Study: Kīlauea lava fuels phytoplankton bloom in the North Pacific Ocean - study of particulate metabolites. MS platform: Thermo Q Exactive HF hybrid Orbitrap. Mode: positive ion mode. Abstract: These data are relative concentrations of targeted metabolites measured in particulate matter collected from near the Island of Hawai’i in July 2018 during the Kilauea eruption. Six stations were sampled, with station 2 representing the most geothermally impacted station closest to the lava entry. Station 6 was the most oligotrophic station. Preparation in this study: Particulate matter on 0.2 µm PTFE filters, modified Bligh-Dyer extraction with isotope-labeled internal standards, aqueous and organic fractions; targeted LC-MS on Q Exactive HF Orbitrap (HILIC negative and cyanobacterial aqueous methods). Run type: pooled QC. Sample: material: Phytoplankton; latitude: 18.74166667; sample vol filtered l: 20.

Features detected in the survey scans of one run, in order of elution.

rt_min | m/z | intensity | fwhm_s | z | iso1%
11.43 | 112.038 | 3.4e4 | 4 | - | -
11.44 | 103.956 | 2.3e5 | 16 | - | -
11.44 | 123.545 | 1.5e5 | 316 | - | -
11.44 | 111.538 | 5.5e4 | 3 | - | -
11.44 | 124.041 | 4.9e4 | 8 | - | -
11.44 | 327.337 | 4.5e4 | 4 | - | -
11.44 | 336.869 | 4.2e4 | 104 | - | -
11.44 | 133.530 | 3.3e4 | 43 | - | -
11.44 | 175.913 | 5.1e4 | 359 | - | -
11.44 | 160.030 | 4.6e4 | 8 | - | -
11.45 | 342.812 | 5.9e4 | 248 | - | -
11.46 | 199.988 | 4.5e5 | 3 | - | -
11.46 | 188.563 | 2.6e5 | 2 | - | -
11.46 | 158.981 | 2.1e5 | 573 | - | -
11.46 | 209.573 | 5.1e4 | 6 | - | -
11.46 | 328.837 | 6.5e4 | 274 | - | -
11.46 | 369.125 | 4.3e4 | 3 | - | -
11.49 | 392.830 | 4.0e4 | 55 | - | -
11.49 | 111.522 | 3.3e4 | 8 | - | -
11.50 | 415.237 | 5.8e4 | 3 | - | -
11.50 | 246.659 | 2.2e5 | 3 | 2 | 28
11.50 | 331.284 | 1.5e5 | 3 | 1 | 22
11.50 | 226.146 | 1.0e5 | 4 | 2 | 22
11.50 | 313.274 | 9.4e4 | 3 | 1 | 21
11.51 | 111.021 | 4.1e5 | 9 | - | -
11.51 | 199.988 | 4.6e5 | 8 | - | -
11.51 | 188.563 | 2.2e5 | 3 | - | -
11.51 | 150.996 | 3.3e4 | 37 | - | -
11.52 | 124.041 | 4.4e4 | 3 | - | -
11.52 | 218.157 | 3.9e4 | 33 | - | -
11.52 | 239.237 | 3.2e4 | 2 | - | -
11.52 | 323.883 | 9.4e4 | 358 | - | -
11.54 | 449.384 | 4.5e4 | 5 | - | -
11.54 | 188.563 | 2.2e5 | 6 | - | -
11.54 | 156.991 | 1.3e5 | 7 | - | -
11.54 | 466.410 | 4.7e4 | 4 | - | -
11.55 | 144.971 | 4.8e4 | 5 | - | -
11.56 | 211.988 | 5.6e4 | 277 | - | -
11.56 | 111.522 | 4.1e4 | 3 | - | -
11.57 | 111.021 | 3.9e5 | 1 | - | -
